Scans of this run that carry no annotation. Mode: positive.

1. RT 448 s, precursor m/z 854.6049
mz,intensity
184.0724,20
219.1735,27
337.2728,46
392.2932,20
587.5397,17
728.5592,96
784.5234,8
794.5305,4
794.6240,16
796.6216,100
798.5392,4

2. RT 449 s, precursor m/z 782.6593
mz,intensity
184.0727,100
264.2677,10
584.5746,6
599.5000,7
602.5859,25
620.5977,5
639.5695,58
641.5746,19
723.4935,8
764.6384,59
780.5805,75

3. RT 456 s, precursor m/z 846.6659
mz,intensity
184.0730,31
788.6161,43
838.6319,100
846.6646,17

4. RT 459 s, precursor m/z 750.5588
mz,intensity
88.1128,12
580.5362,2
721.5071,35
750.5579,100

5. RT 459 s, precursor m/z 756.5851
mz,intensity
615.5729,14
721.5065,13
750.5576,100
756.5804,31

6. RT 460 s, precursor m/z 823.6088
mz,intensity
184.0730,34
640.5884,6
641.5809,7
764.5854,7
782.5710,100
810.5991,5

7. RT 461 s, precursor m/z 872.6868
mz,intensity
184.0730,16
814.6321,100
825.6581,67
872.6744,40

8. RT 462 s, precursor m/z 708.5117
mz,intensity
439.2036,3
495.2661,16
551.3290,22
607.3904,32
663.4543,69
685.4340,18
708.5118,100

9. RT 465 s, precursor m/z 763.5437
mz,intensity
184.0730,46
748.6219,6
758.5685,100

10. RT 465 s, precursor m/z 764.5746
mz,intensity
102.1276,6
184.0731,91
185.0758,13
186.0762,4
579.5348,16
748.6161,8
758.5689,100

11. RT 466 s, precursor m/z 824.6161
mz,intensity
184.0734,100
641.5525,5
765.5430,8
795.6764,5
813.6841,75

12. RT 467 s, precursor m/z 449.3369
mz,intensity
59.0621,83
149.0238,25
149.0381,4
163.1672,6
167.0344,5
279.1601,9
301.1410,4
391.2862,60
413.2658,100
413.2888,12
436.3375,42

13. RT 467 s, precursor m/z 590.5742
mz,intensity
89.0604,4
133.0864,8
177.1120,3
195.1226,48
200.2349,2
281.2987,3
282.2809,24
309.3224,4
310.3111,12
327.3341,18
391.2835,3
413.2678,13
435.9922,3
436.3414,5
449.3627,5
520.4823,17
565.4198,4
565.4819,2
565.5071,17
565.5693,49
573.3949,4
590.5711,100

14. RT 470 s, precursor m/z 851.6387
mz,intensity
652.6010,40
776.5933,59
835.6682,100
851.6440,28

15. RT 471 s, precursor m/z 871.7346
mz,intensity
184.0732,21
813.6866,100
864.6460,27
871.7393,15

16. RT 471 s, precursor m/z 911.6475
mz,intensity
184.0735,13
813.6859,90
864.6555,4
871.6453,4
871.7339,10
911.6543,100

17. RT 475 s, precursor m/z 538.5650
mz,intensity
59.0617,44
264.2661,2
480.5310,3
521.5263,11
538.5670,100

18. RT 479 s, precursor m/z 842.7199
mz,intensity
184.0725,25
784.5863,7
832.6633,100

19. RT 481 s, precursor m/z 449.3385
mz,intensity
59.0623,100
429.2338,5
429.3726,28
449.3372,58

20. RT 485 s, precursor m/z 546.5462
mz,intensity
151.0956,26
301.1431,8
413.2659,100
546.5458,39

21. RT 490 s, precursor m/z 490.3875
mz,intensity
100.1144,100
148.1357,8
277.2173,11
289.2730,24
471.4667,21
488.2542,7
488.3609,76
488.4911,21
488.5127,69
490.3864,99

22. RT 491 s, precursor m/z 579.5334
mz,intensity
419.3519,13
475.4126,13
548.5041,8
576.5307,100
579.5355,11

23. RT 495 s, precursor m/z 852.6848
mz,intensity
184.0723,11
647.4962,2
650.6384,7
667.5982,1
668.6550,12
771.5009,1
771.5615,1
787.5521,2
808.5922,5
808.6331,3
812.6913,2
820.6607,27
830.5981,24
830.6558,18
830.6999,9
852.6841,100

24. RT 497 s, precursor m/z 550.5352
mz,intensity
107.0490,8
149.0594,28
150.0630,18
151.0654,6
167.0707,14
168.0732,11
169.0749,4
298.3480,5
419.3519,6
420.3563,37
421.3589,64
476.4188,27
477.4224,100
533.4846,15

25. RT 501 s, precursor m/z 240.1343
mz,intensity
58.0691,4
84.0834,5
85.0422,34
127.0860,100
164.0764,6
177.0536,4
198.0871,12
198.1221,5
223.1220,7
240.1350,57

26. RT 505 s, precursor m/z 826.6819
mz,intensity
184.0734,50
767.5873,5
778.6072,5
815.7008,100

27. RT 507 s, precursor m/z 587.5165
mz,intensity
59.0620,31
175.1323,7
413.2593,5
475.3012,5
492.4057,6
529.4560,40
552.4897,15
574.4786,25
574.5189,100
574.5609,6
587.5154,59

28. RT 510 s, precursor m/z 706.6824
mz,intensity
59.0624,17
495.2625,2
551.3263,1
607.3904,2
630.6128,3
663.4501,5
670.6128,26
680.6644,15
706.6826,100

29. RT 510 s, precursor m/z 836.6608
mz,intensity
184.0725,22
653.6082,4
670.6074,7
680.6650,5
695.6297,29
706.6807,46
768.5731,4
777.5997,9
828.5553,8
828.6829,84
836.6598,100

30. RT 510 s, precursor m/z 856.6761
mz,intensity
184.0724,15
653.5987,2
670.6058,2
695.6347,14
706.6825,5
777.5961,3
828.6832,11
836.6494,44
837.6844,2
856.6796,100

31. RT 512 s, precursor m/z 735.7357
mz,intensity
88.1123,29
184.0713,3
264.2672,4
616.1738,4
630.6179,19
636.6296,2
645.6008,4
648.6272,10
654.6385,6
676.6197,45
735.7344,100

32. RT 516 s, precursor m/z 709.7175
mz,intensity
88.1122,14
262.2534,6
264.2687,42
282.2767,8
600.6075,8
604.5366,6
604.6014,22
612.6143,15
630.4693,6
630.5528,32
630.6189,100
664.4644,12
692.4815,7
709.7154,68

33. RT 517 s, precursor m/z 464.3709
mz,intensity
74.0977,18
165.0905,18
361.0283,4
401.3501,8
413.2648,45
429.2404,15
429.3202,5
429.3721,100
464.3766,15

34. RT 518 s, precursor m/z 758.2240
mz,intensity
149.0431,1
167.0534,1
184.0724,15
221.0821,1
225.0430,1
239.0940,2
281.0508,2
282.2785,1
299.0606,14
341.0199,1
344.9775,1
355.0691,4
359.0274,6
415.0359,5
429.0865,8
503.1070,11
739.5735,1
739.6326,4
755.8045,1
758.2213,100

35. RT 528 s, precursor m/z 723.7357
mz,intensity
88.1126,8
369.3494,19
370.3544,24
579.5339,100
661.5368,4
694.5398,14
694.6782,16
706.5043,12
723.7320,22

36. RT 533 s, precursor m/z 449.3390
mz,intensity
59.0623,39
413.2648,100
449.3383,19

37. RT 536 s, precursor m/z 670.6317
mz,intensity
252.2683,5
264.2681,52
282.2791,8
614.6235,11
632.6321,100
650.6445,18
670.6279,31

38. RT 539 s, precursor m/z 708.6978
mz,intensity
59.0625,14
632.6344,3
672.6270,75
708.6975,100

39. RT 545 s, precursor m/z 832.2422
mz,intensity
184.0725,15
299.0614,5
355.0699,16
599.5031,5
830.5743,8
830.6992,100
832.2387,82

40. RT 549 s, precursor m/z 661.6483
mz,intensity
346.3361,7
360.3519,8
626.6129,100
661.6491,10

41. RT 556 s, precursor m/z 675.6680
mz,intensity
360.3509,62
638.5804,5
640.6257,100
641.6905,15
641.9118,7
642.0690,7
642.1094,8
642.2763,17
642.4758,29
642.6665,11
642.8774,7
658.6390,8
675.6639,12

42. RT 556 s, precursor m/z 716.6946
mz,intensity
59.0622,36
343.2212,2
680.6164,8
703.6976,20
711.5668,35
716.6920,100

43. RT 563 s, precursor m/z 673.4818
mz,intensity
358.3395,14
638.6153,100
639.6232,10

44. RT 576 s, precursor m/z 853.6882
mz,intensity
184.0709,6
759.5577,5
808.5905,11
810.5961,31
812.6062,44
817.6085,100
817.6989,7
817.7369,7
853.6875,31

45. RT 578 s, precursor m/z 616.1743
mz,intensity
102.1264,1
175.1302,1
251.0463,1
307.1072,2
325.2148,1
361.2151,1
363.1707,4
419.2329,3
475.3018,4
479.2971,1
492.1685,1
492.3143,3
492.3600,2
492.4029,10
543.1429,1
556.2622,1
557.1638,12
599.3953,1
599.4379,1
599.4688,1
614.2318,3
616.1755,100

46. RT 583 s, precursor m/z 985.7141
mz,intensity
291.2316,4
655.4930,6
963.7280,50
980.7589,10
985.7117,100

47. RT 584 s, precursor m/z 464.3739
mz,intensity
74.0970,100
88.1140,36
102.1282,9
429.3641,25
464.3697,76

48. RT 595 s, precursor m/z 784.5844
mz,intensity
184.0726,20
185.0765,1
369.3520,10
465.3890,2
467.4116,8
493.4288,9
495.4367,1
495.4541,2
507.4390,1
521.4573,4
549.4869,2
551.4973,1
577.5226,6
682.6165,3
725.5178,2
748.7712,2
766.5377,3
766.5778,4
766.6909,26
766.7568,4
782.0904,2
784.5836,100

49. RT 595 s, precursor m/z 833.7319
mz,intensity
59.0621,14
313.2771,5
519.4429,28
521.4547,39
533.4504,16
547.4691,32
559.4750,6
573.4871,20
575.5049,24
601.5192,34
801.7064,5
813.6932,5
818.7236,63
830.5694,8
830.7200,100
833.7350,79

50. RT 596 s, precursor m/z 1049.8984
mz,intensity
184.0726,14
621.4867,5
623.5018,21
647.5011,36
671.5031,6
951.7409,7
968.7702,100
1049.8967,92

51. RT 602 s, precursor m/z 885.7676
mz,intensity
571.4724,8
573.4872,100
575.5010,11
597.4871,8
599.5027,58
601.5173,7
853.7264,14
870.7525,11
885.7604,26

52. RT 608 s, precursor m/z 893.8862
mz,intensity
533.4539,7
535.4716,16
547.4723,5
549.4885,9
559.4713,15
561.4858,11
573.4865,15
575.5013,34
577.5171,8
601.5182,4
832.5774,5
832.7370,100
846.6759,12
858.7133,8
876.7163,6
877.7205,4

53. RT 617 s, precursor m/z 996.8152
mz,intensity
116.1429,5
339.2887,11
625.5189,56
627.5345,4
649.5192,13
651.5343,60
673.5220,12
955.7769,12
972.8017,100

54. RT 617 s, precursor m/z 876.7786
mz,intensity
575.4960,2
576.5039,6
577.5097,12
578.5120,15
579.5137,10
580.5248,2
600.5062,2
601.5144,42
602.5138,9
603.5165,6
859.7546,10
876.7820,100

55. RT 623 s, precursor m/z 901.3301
mz,intensity
563.5052,9
576.5070,10
577.5156,26
578.5228,49
579.5267,53
580.5292,16
596.8577,40
597.8643,22
600.5069,21
601.5135,40
602.5204,29
603.5263,29
604.5333,13
612.8873,19
613.8933,11
626.5242,12
627.5266,21
628.5308,9
860.7723,24
883.7662,23
884.7712,21
901.3203,100

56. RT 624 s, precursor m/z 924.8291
mz,intensity
269.2269,4
287.2376,7
289.2526,4
315.2689,7
337.2746,5
339.2903,13
575.5046,65
577.5172,7
599.5042,9
601.5198,72
603.5350,87
625.5198,91
627.5355,73
629.5515,7
651.5361,49
653.5515,15
889.7665,11
907.7772,100
921.8380,7

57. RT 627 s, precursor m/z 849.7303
mz,intensity
549.4888,6
550.4922,13
551.5041,24
552.5076,45
575.5040,52
576.5067,100
577.5193,7
578.5222,15

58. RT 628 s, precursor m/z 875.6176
mz,intensity
263.2368,6
575.5013,98
576.5050,96
577.5164,84
578.5198,81
601.5175,94
602.5214,100
603.5359,14
604.5371,23
840.7526,6
858.7629,39
872.9818,7

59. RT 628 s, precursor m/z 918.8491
mz,intensity
612.8865,8
613.8919,100
614.8962,72
615.9005,5
879.7404,5
918.8534,5

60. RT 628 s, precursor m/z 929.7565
mz,intensity
612.8834,4
613.8931,48
614.8962,51
615.8973,3
919.3558,9
929.7598,100

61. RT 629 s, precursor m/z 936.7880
mz,intensity
264.2687,6
589.5178,5
614.6229,8
918.8641,52
929.7546,100
929.8260,22
933.7773,22
933.8616,9

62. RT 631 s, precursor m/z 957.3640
mz,intensity
944.8615,100
945.3784,13
957.3676,30

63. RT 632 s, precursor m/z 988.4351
mz,intensity
88.1126,14
906.7610,4
956.7725,1
957.7825,2
958.3749,1
958.7831,17
958.8721,14
959.3811,4
988.4315,100

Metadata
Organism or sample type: Mus musculus
Preparation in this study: Plasma from 10-month-old offspring analysed by untargeted QTOF LC-MS; pooled plasma, experiment pool and lipid standard runs included.
Study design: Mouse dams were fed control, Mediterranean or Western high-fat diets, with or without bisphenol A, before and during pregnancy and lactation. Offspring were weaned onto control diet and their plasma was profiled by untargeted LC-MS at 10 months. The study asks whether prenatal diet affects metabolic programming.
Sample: material: plasma; time: 10 months; treatment: maternal Mediterranean diet plus BPA
Dataset: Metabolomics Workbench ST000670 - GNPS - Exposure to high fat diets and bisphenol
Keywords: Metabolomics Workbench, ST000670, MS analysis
